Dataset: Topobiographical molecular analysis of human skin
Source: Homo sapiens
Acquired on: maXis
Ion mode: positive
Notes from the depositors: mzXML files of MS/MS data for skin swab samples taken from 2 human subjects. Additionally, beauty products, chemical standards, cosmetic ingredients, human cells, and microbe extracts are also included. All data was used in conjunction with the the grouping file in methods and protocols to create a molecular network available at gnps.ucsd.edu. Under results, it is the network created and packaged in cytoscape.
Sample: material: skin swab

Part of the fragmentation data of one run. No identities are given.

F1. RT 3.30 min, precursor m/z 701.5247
mz,intensity
139.0410,66
181.0481,100
197.0787,62
199.0626,59
215.1421,66
251.1525,69
259.0688,62
272.0698,62
278.1406,66
327.0442,78
340.1782,66
342.1445,66
343.1012,62
368.2208,62
426.2408,66
492.7932,75
572.7557,81
604.9906,94
633.3408,72
684.3685,62
685.4976,66
699.3736,100

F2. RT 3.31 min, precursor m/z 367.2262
mz,intensity
114.0919,12
119.0350,7
133.0973,6
143.0858,6
183.0987,7
194.1092,7
208.1027,6
215.1392,6
249.1118,6
251.1252,22
252.1270,9
253.1098,6
265.1393,6
270.0632,6
291.0866,7
297.1112,7
334.1693,6
339.7640,7
349.2030,7
350.0431,7
365.1346,100
365.1916,38

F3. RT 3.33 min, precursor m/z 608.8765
mz,intensity
113.0663,29
133.0842,56
193.0884,27
199.0990,35
267.1535,34
296.1456,27
313.2075,26
324.6935,24
335.1791,26
365.1399,37
375.7094,26
437.2281,52
535.2498,26
597.8608,65
598.3614,40
600.3351,63
600.8377,79
601.1385,27
601.3384,54
602.1967,27
606.3690,100
606.8691,77

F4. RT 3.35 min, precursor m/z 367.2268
mz,intensity
109.0645,8
137.0624,4
144.0744,6
151.1148,4
165.0958,4
199.1074,4
204.0642,4
207.0965,4
207.1458,6
212.1257,5
225.0915,4
225.1236,5
235.2002,5
251.1269,12
252.1270,8
279.1660,5
287.1617,5
289.1158,5
303.0878,5
309.1677,9
365.1356,100
365.1921,27

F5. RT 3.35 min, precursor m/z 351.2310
mz,intensity
159.0543,38
165.0907,36
173.0916,33
179.1786,35
191.0631,26
196.1225,31
197.1122,26
235.0914,24
254.8683,26
264.2174,31
279.1594,38
294.1713,29
297.1766,26
307.1443,21
318.1721,31
327.1592,31
331.1450,26
332.2566,28
340.7615,28
349.0984,22
349.1661,50
349.1932,100

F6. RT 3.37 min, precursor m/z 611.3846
mz,intensity
133.0847,84
227.1715,43
237.1311,43
243.1230,64
253.1825,45
267.1535,40
299.1433,38
315.1597,41
336.1528,48
339.1924,38
369.7177,40
371.2255,38
371.6661,38
404.1678,38
491.3024,41
553.4228,41
596.2784,41
600.8303,62
603.8418,43
608.3154,53
608.8315,100
609.3456,98

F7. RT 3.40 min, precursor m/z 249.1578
mz,intensity
95.0883,52
105.0391,57
107.0886,54
114.0982,48
143.9957,48
171.0678,50
176.0732,46
178.1025,46
187.9786,41
192.1034,43
220.1046,57
221.0761,48
231.0627,50
232.0934,100
232.9767,41
233.0846,43
247.1044,48
247.1317,67
247.1701,46
247.2476,30

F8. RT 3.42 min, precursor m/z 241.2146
mz,intensity
97.0996,34
99.0804,34
109.1013,69
123.0800,37
123.1163,37
137.0601,36
149.0956,66
163.0766,68
181.9491,39
192.0952,46
198.1245,36
205.0851,41
218.0987,100
219.0764,42
221.1530,36
223.0951,39
223.1332,75
223.1719,63
225.1147,36
225.1506,53
239.1658,36
239.2403,68

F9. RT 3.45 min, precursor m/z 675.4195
mz,intensity
133.0855,29
181.0500,40
235.1302,21
269.1819,17
297.1902,17
313.0892,20
337.1044,30
343.1046,71
344.1066,19
345.1653,17
363.1787,34
365.1408,40
394.2033,24
437.2350,26
474.2275,19
525.2899,18
663.8902,30
666.3668,21
672.4165,100
672.9124,53
673.2322,36
673.4200,42

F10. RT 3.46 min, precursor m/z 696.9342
mz,intensity
131.0696,12
133.0851,18
181.0509,14
184.0778,11
261.1274,13
337.2073,15
401.1759,11
437.2295,15
490.1531,13
500.0491,12
525.2881,13
543.1859,11
568.3394,13
666.3423,12
685.9084,13
688.3768,27
689.3954,17
691.6957,12
694.4191,100
694.9265,47
695.2419,13
695.4302,29

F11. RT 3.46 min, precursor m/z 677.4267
mz,intensity
95.0487,33
143.0740,24
151.0372,52
181.0480,49
182.0509,33
245.0741,24
249.1432,25
289.1773,24
313.0902,25
331.1523,29
337.1052,100
343.1024,28
365.1371,46
366.1428,29
386.2685,24
437.2323,33
462.4215,27
481.2642,36
613.3341,35
666.3746,33
675.3911,56
675.8777,25

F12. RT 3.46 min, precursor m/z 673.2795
mz,intensity
105.0696,10
125.0237,10
133.0865,11
155.0644,12
170.0241,10
181.0494,100
182.0553,16
199.0611,12
313.0905,11
322.0407,10
331.1505,13
338.1901,16
343.1026,43
344.1013,18
348.2860,10
349.1956,10
580.5427,10
655.4083,16
662.8571,10
663.9086,15
664.4066,15
666.3680,13

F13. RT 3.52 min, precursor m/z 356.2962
mz,intensity
99.1022,27
106.0276,30
107.0845,29
123.1174,31
125.0998,30
148.0994,41
152.9485,30
155.0852,30
159.9608,27
163.0738,100
192.0924,33
203.1337,29
220.1134,29
246.0555,33
254.2108,59
270.0959,29
305.1694,29
314.0490,29
323.1870,58
333.0835,29
338.6838,31
341.1490,31

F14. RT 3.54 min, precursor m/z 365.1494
mz,intensity
105.0635,46
143.0406,37
145.1048,40
163.1372,40
165.0899,40
169.0998,42
183.1137,46
203.0487,38
207.1087,37
207.1402,42
214.1139,38
215.1246,46
225.1683,56
243.1030,44
272.0665,38
274.1628,37
291.1171,44
302.1736,37
321.1564,44
340.7358,38
347.1737,37
363.1771,100

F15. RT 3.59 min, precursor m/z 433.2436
mz,intensity
96.0873,9
107.0488,34
121.0651,16
131.0500,26
151.1074,14
159.0818,15
187.1106,19
188.1148,12
233.1142,9
239.0945,12
243.0970,12
255.1399,10
305.1530,10
307.1698,100
308.1704,24
336.2220,10
349.1814,20
361.1768,25
379.1905,16
388.1264,10
396.7953,9
431.2285,10

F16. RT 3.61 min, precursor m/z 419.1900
mz,intensity
115.0527,13
117.0680,28
145.0660,20
156.0571,13
157.0621,13
167.0699,30
173.0620,31
193.0856,13
203.0698,17
205.0854,100
206.0940,19
217.0854,45
235.0957,44
247.0976,13
265.1068,47
323.1332,15
330.1058,28
373.1701,14
383.1447,14
384.1461,15
401.1586,17
402.1568,16

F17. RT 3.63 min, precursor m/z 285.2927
mz,intensity
91.0549,42
95.0858,40
107.0845,61
108.0929,49
111.1173,42
123.1161,49
125.0961,65
130.1254,51
139.1130,86
145.1204,68
146.1317,44
155.1099,61
159.1377,100
163.1430,60
173.1536,63
177.1611,70
181.1570,68
215.1985,53
229.1627,44
253.1478,42
265.2461,44
266.1308,42

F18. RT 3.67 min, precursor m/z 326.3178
mz,intensity
103.0759,10
107.0462,9
117.0929,10
125.0913,9
153.0960,11
158.1054,9
165.1045,10
167.0532,10
215.1800,13
236.1189,10
248.2464,11
267.1599,14
267.2680,35
273.1902,10
282.2104,10
285.2782,100
286.2823,25
289.1799,13
291.1612,14
291.1970,10
303.2873,25
317.3133,10

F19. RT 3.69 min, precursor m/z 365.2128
mz,intensity
111.0417,45
117.0919,38
125.0970,53
129.0594,40
147.0632,38
164.0781,38
165.0855,35
167.0706,37
183.1023,35
195.0994,100
195.1298,47
209.1163,35
215.9856,35
224.0896,40
225.1146,35
233.1708,35
243.0954,35
285.2714,47
305.1849,37
320.0482,52
363.1747,63
363.2145,38

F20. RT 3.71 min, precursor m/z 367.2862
mz,intensity
105.0350,7
115.0751,7
135.0795,7
137.0926,7
151.0683,7
155.0455,7
155.1049,7
175.1325,7
209.1381,8
213.1288,7
225.1146,7
267.1496,7
275.1677,7
277.1467,7
304.1710,8
322.2190,7
330.2339,7
333.1995,8
350.1807,7
351.2269,8
365.1354,100
365.1959,18

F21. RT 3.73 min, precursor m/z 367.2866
mz,intensity
123.0420,18
133.1011,8
139.0550,7
147.0801,6
148.0776,7
153.0690,6
171.0990,6
176.1154,6
185.1165,6
194.0593,7
195.0983,16
206.1056,7
209.0819,6
213.1117,6
223.1116,7
251.1651,6
267.1580,12
270.2266,6
334.2129,7
365.1363,100
365.1928,27
365.2258,13

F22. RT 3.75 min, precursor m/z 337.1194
mz,intensity
112.0854,24
120.0806,27
150.0949,20
152.0620,22
156.0944,21
161.1322,23
167.1098,29
173.0759,20
182.1582,22
183.1040,23
203.1421,20
219.1793,21
257.2447,21
265.1359,26
268.1552,21
287.1650,23
290.1757,23
299.0092,21
317.1995,24
335.1459,18
335.1801,100

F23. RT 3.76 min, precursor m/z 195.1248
mz,intensity
105.0336,40
111.1234,34
112.1233,34
120.0871,28
123.0201,25
123.0441,41
125.0381,35
133.1019,28
139.0505,100
148.0365,31
151.1138,31
152.9533,31
153.0654,57
174.0634,37
176.0810,29
182.0723,32

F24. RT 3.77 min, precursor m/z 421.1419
mz,intensity
125.0637,7
139.0339,7
149.0215,7
175.1089,7
205.0822,17
217.1045,9
221.1381,10
222.0558,100
224.0527,11
227.1291,12
231.1289,7
240.0693,28
257.1970,7
267.1195,7
309.2161,7
341.2057,7
377.9478,8
392.7938,10
402.2158,7
405.2318,7
419.1612,8
419.2375,10

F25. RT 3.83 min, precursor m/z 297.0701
mz,intensity
95.0863,11
109.0992,13
121.1046,10
123.1162,11
135.1181,13
138.0207,9
141.0944,9
151.1099,14
153.0960,9
158.9741,13
169.1283,10
184.9905,9
191.1732,10
200.9903,11
209.1174,25
220.2079,9
239.2360,21
257.2476,100
258.2546,17
275.2562,32
277.1832,9
295.1543,14

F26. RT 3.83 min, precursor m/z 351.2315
mz,intensity
95.0476,50
116.1075,48
123.0839,57
141.0715,50
145.0187,48
149.0955,50
151.0928,50
167.1099,48
193.1409,55
202.0782,45
209.1198,45
229.0574,52
293.1759,40
306.1404,45
331.2573,50
333.1915,62
335.1984,40
349.2010,100
349.2402,62

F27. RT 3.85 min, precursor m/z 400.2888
mz,intensity
105.0920,57
117.0520,48
143.1072,91
157.0952,50
158.0880,50
165.0968,48
171.1406,48
179.1014,50
183.1040,74
185.1137,89
192.1116,48
208.0711,48
221.1565,65
223.1056,48
226.9648,54
239.1715,100
243.1208,74
279.1660,52
283.1631,52
284.1543,50
349.2512,59
389.7263,52

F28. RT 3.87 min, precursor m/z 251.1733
mz,intensity
93.0673,29
139.0385,27
141.0195,28
168.0930,24
175.1141,24
175.9570,32
179.1067,24
190.9321,32
191.1043,28
199.0597,32
205.1220,27
207.9850,27
219.0527,25
225.1474,24
228.0414,24
233.1516,24
234.1981,24
235.1343,28
235.1570,24
249.1470,100

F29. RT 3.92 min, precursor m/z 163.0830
mz,intensity
105.0328,100
106.0394,15
116.0068,6
128.0518,8
140.0626,8
141.0030,7
143.0715,7
149.0639,6
160.9985,7

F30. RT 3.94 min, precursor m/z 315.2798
mz,intensity
105.0317,7
105.0696,7
106.0378,8
125.0548,8
125.0926,8
149.0601,35
193.1215,8
199.1355,10
212.2001,100
213.2051,21
214.2033,7
237.1557,10
263.0746,8
267.1632,7
277.1765,7
279.1913,5
292.0473,7
305.1010,9

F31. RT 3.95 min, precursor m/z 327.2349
mz,intensity
97.1015,9
105.0716,11
115.0793,9
117.0893,9
131.0478,10
135.1142,9
141.1659,10
149.0275,9
149.0954,9
169.1218,10
195.1742,10
200.0427,10
209.1208,9
226.1001,11
236.1067,11
267.2701,14
279.2458,9
285.2787,100
286.2842,33
291.1612,12
295.1917,12
303.2882,24

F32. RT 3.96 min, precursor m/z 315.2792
mz,intensity
96.9370,5
105.0334,26
113.0705,5
113.0980,6
114.0876,5
118.0716,5
137.1275,5
149.0597,21
150.0632,9
158.9566,6
171.1016,6
179.1068,5
182.1663,6
212.2000,100
213.2060,15
226.1060,6
265.1133,6
268.2008,6
273.1858,7
280.2001,6
313.2496,5
313.2813,5

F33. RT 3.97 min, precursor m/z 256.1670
mz,intensity
95.0863,5
97.0701,4
105.0332,32
106.0359,8
111.0815,5
117.0897,6
131.1115,5
135.1202,6
153.1279,3
163.0750,100
163.1092,4
164.0786,18
165.1315,4
187.1645,4
193.1205,5
199.1495,4
205.1249,4
214.0732,5
219.1028,5
219.2087,5
239.2268,5
247.1012,5

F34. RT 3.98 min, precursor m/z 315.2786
mz,intensity
92.0841,8
105.0314,14
108.0516,9
123.1213,9
145.1024,9
147.0825,10
149.0275,10
149.0596,36
163.1524,9
165.0983,9
170.1562,8
176.1153,9
177.0934,11
199.0653,8
212.2004,100
213.2089,26
225.0997,8
236.0914,9
238.0413,8
240.0424,8
264.1592,8
305.0940,9

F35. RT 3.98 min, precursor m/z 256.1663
mz,intensity
93.0711,5
99.0804,3
103.0759,3
105.0332,26
106.0347,3
111.0794,3
133.0980,5
140.1143,4
159.1195,3
163.0749,100
164.0769,17
165.0830,6
168.1471,3
175.0616,3
177.1670,4
195.1103,4
201.1833,5
205.0508,3
207.1058,3
220.1900,3
239.1365,9
253.9518,4

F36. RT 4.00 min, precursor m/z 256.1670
mz,intensity
105.0331,16
106.0364,4
117.0907,3
163.0757,100
164.0776,13
239.1270,3

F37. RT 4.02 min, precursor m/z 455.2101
mz,intensity
145.1073,17
182.1556,15
183.1126,20
203.0261,16
216.1348,19
229.1658,17
234.1496,18
245.0617,17
245.1324,17
261.1111,22
267.1080,16
267.1405,17
267.1665,18
269.1469,18
277.1544,22
330.1798,15
351.1972,15
378.1180,15
399.0443,18
402.2000,19
452.2726,41
453.2091,100

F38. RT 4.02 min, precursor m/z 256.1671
mz,intensity
105.0336,15
106.0369,4
117.0920,3
123.0442,3
141.0942,2
145.1216,2
163.0760,100
164.0791,10
239.1284,5
240.1288,3

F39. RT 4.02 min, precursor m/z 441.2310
mz,intensity
104.1099,76
116.1054,83
117.0923,79
123.0420,76
144.1151,72
159.1121,86
163.0763,72
171.1017,76
172.1252,79
177.0930,90
189.1225,100
247.0221,86
255.0811,83
261.1182,90
277.0972,72
279.1661,72
279.1927,90
322.1299,76
331.2392,86
335.1222,72
438.2811,97
439.1937,90

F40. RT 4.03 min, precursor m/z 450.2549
mz,intensity
111.0450,23
155.0718,44
156.0733,22
213.1812,15
217.1085,28
235.1107,14
261.1123,16
335.1826,18
336.1841,18
365.7035,14
389.1756,19
408.1066,15
413.2139,29
414.2254,36
431.2295,21
433.2050,100
434.2099,45
435.2093,21
447.2359,18
447.2921,31
448.2378,15
448.2915,19

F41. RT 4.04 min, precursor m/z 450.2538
mz,intensity
95.9646,7
99.0448,8
114.0600,8
143.1072,8
155.0692,21
199.1552,7
207.9163,9
213.1363,7
227.1285,15
245.1392,9
251.1277,7
393.2188,9
413.2204,19
414.2635,13
415.2209,11
431.2610,13
433.2051,100
434.2076,17
447.2469,11
447.2900,12
447.7850,7
448.2889,10

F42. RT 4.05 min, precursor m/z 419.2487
mz,intensity
119.0436,8
125.0963,14
150.0754,11
151.1148,9
153.0886,11
171.1016,11
175.0930,11
198.1127,8
201.1143,12
213.1104,45
227.1270,56
228.1329,22
231.1226,94
232.1237,12
245.1382,81
383.2043,17
383.2498,10
384.2101,21
395.2366,9
401.2152,100
402.2224,15
403.2203,9

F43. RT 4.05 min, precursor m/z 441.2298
mz,intensity
101.1152,48
111.0797,53
175.1337,50
177.1247,48
184.1385,48
207.1344,50
212.9866,57
231.1292,53
233.1253,48
235.1301,60
277.1202,73
290.1037,50
303.1317,65
309.2266,48
316.1735,63
387.2301,48
400.2617,53
405.2358,63
409.2252,50
423.2725,63
425.3088,100
426.3064,88

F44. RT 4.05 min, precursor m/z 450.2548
mz,intensity
109.0687,6
153.0542,7
155.0685,20
156.0784,9
173.0785,6
179.0004,8
227.1276,10
245.1363,9
309.1566,10
335.1815,14
402.2915,7
410.7898,7
411.7413,7
413.2109,17
425.1865,8
431.2219,9
433.2077,100
434.2086,12
435.2141,8
447.2914,13
448.2057,10
448.2416,7

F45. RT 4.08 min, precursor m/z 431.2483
mz,intensity
111.0463,46
133.0147,30
143.1072,49
151.0732,40
155.0695,100
163.0381,28
211.1310,39
227.1275,52
234.1495,28
243.1246,31
245.1367,50
258.1128,27
261.1138,59
273.1445,27
377.2323,33
379.2785,27
389.1787,40
391.0670,51
395.2815,32
413.2160,65
414.2207,35
429.2301,31

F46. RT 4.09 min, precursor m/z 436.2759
mz,intensity
139.0292,8
175.0931,9
199.1102,9
213.1118,32
214.1149,17
219.1410,9
227.1255,33
228.1324,16
231.1214,11
235.1392,8
245.1381,24
246.1463,9
251.0831,8
268.1487,9
364.1802,8
383.2053,11
395.0547,9
401.2174,100
402.2180,30
433.2343,8
434.2068,16
436.2705,21

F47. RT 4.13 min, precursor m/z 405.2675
mz,intensity
105.0390,12
125.0948,15
171.1019,25
175.0721,9
189.1119,15
191.9518,9
211.1597,10
217.1427,27
218.1485,10
227.1302,20
228.1298,13
245.1357,39
246.1345,12
294.1030,11
313.2039,14
315.0714,10
338.1131,10
369.2279,46
387.2373,100
388.2410,45
389.2544,11
402.2037,10

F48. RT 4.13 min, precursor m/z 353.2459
mz,intensity
99.0428,51
119.0886,49
153.0541,62
158.0729,54
159.0819,51
177.1273,57
183.0973,49
194.1036,59
209.1141,57
235.0904,57
235.1270,62
242.0457,57
245.1337,54
275.1676,57
279.1660,65
288.1632,57
295.0619,59
297.2242,54
315.1844,57
335.2184,100
338.2045,54
351.2171,92

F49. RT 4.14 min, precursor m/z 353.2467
mz,intensity
100.1161,27
121.1035,19
123.1236,16
129.0210,17
129.0707,19
151.0732,17
152.0670,16
197.9952,20
211.0701,17
211.1337,18
211.1655,21
217.0242,18
223.0848,17
253.1432,19
267.1632,17
269.0611,20
273.1903,16
330.0316,17
335.1902,22
336.9918,16
351.1845,24
351.2152,100

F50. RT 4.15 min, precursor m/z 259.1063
mz,intensity
95.0262,33
101.0573,29
103.0738,27
104.1058,31
106.0357,33
111.0794,27
117.0907,31
121.1045,36
125.0959,31
139.1113,51
145.1240,27
155.0158,29
156.1392,33
164.0781,60
167.1397,54
177.1559,31
183.1390,27
185.1543,27
191.1608,31
202.0894,31
241.1362,34
257.2449,100

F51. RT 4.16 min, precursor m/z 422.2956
mz,intensity
125.0948,9
153.0911,8
161.0439,8
171.1025,10
197.0759,9
197.1206,8
213.1260,9
217.1425,37
227.1308,22
228.1496,11
229.1427,12
237.1282,10
245.1379,33
246.1377,14
266.1146,9
267.1534,11
287.0540,9
355.0977,10
369.2285,25
387.2363,100
388.2397,31
397.7307,9

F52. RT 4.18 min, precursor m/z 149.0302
mz,intensity
105.0345,100
106.0377,67
121.0297,64
122.0383,56
147.0873,56

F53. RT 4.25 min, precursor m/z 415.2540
mz,intensity
95.0844,20
107.0870,19
125.0947,50
167.0379,20
171.1016,56
185.1153,19
190.1202,27
227.1254,100
231.1202,21
249.1652,20
259.0964,33
261.1100,20
295.1816,20
326.1783,20
355.1615,21
362.1345,20
379.2479,31
397.2192,50
397.3423,20
398.2247,22
400.2605,25
412.2621,29

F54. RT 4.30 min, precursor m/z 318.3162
mz,intensity
93.0003,62
99.0804,65
107.0506,100
113.0939,51
120.0480,62
147.1164,65
149.0543,68
153.0346,54
155.0753,62
190.1300,68
225.1147,51
241.1065,70
245.1769,65
259.0945,51
261.1114,51
261.3138,51
277.1237,59
279.2260,51
281.1711,41
283.1702,51
284.1787,49

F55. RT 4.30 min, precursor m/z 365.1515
mz,intensity
107.0508,100
110.0697,62
125.0959,59
167.0765,78
177.1116,94
193.1272,69
195.1216,72
202.1065,66
217.0770,62
239.2362,72
241.1342,62
247.1920,59
250.1579,59
256.1460,72
264.1271,69
275.1315,72
306.1091,59
321.1958,69
324.1636,59
349.1882,72
351.1377,62
363.3281,75

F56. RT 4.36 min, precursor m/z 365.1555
mz,intensity
97.0662,46
115.0388,41
155.1040,67
162.1002,59
171.1016,41
189.1115,43
205.1619,48
211.1308,43
239.1838,43
243.0985,52
243.1357,46
257.1938,54
275.1611,48
278.0941,57
285.2809,100
305.1253,46
321.3203,46
347.1773,48
357.8604,46
362.3271,83
363.1760,72
363.2050,74

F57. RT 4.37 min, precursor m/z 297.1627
mz,intensity
95.0880,8
103.0753,12
107.0488,100
108.0544,13
133.0623,18
135.0818,8
151.1474,10
163.1499,8
183.1040,8
201.1954,9
209.1522,8
233.0919,8
237.0791,8
239.2403,25
257.0535,8
257.2469,89
258.2504,17
259.1744,8
275.2568,35
276.0852,9
277.2084,8
281.1694,9

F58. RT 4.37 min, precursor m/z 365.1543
mz,intensity
105.0381,80
162.9696,63
168.0750,97
192.8978,73
200.0343,70
203.1025,80
214.1168,70
237.1006,70
243.0985,67
244.1039,83
255.1762,70
267.2639,83
323.3441,63
325.0732,63
328.2029,63
345.1687,63
347.0328,67
347.2274,60
349.2039,57
362.1986,63
362.3314,50
363.1940,100

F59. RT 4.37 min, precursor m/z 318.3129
mz,intensity
106.0357,77
125.0992,100
147.0415,73
149.0578,65
150.0654,65
160.9909,77
168.1136,77
177.0916,54
181.1641,73
193.0856,92
207.1430,81
226.1509,73
245.1892,81
248.1806,96
257.1491,73
257.1906,85
263.2034,73
282.1690,73
285.1874,88
301.1515,81
301.1907,81
303.1559,77

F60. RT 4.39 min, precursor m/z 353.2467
mz,intensity
95.0863,16
109.1040,24
131.0820,22
137.0601,21
138.1328,16
146.9717,16
155.0827,16
162.1357,22
208.1429,16
210.0288,18
223.1858,19
264.1754,22
271.1622,19
282.9257,18
294.1782,17
335.2163,12
351.2128,100
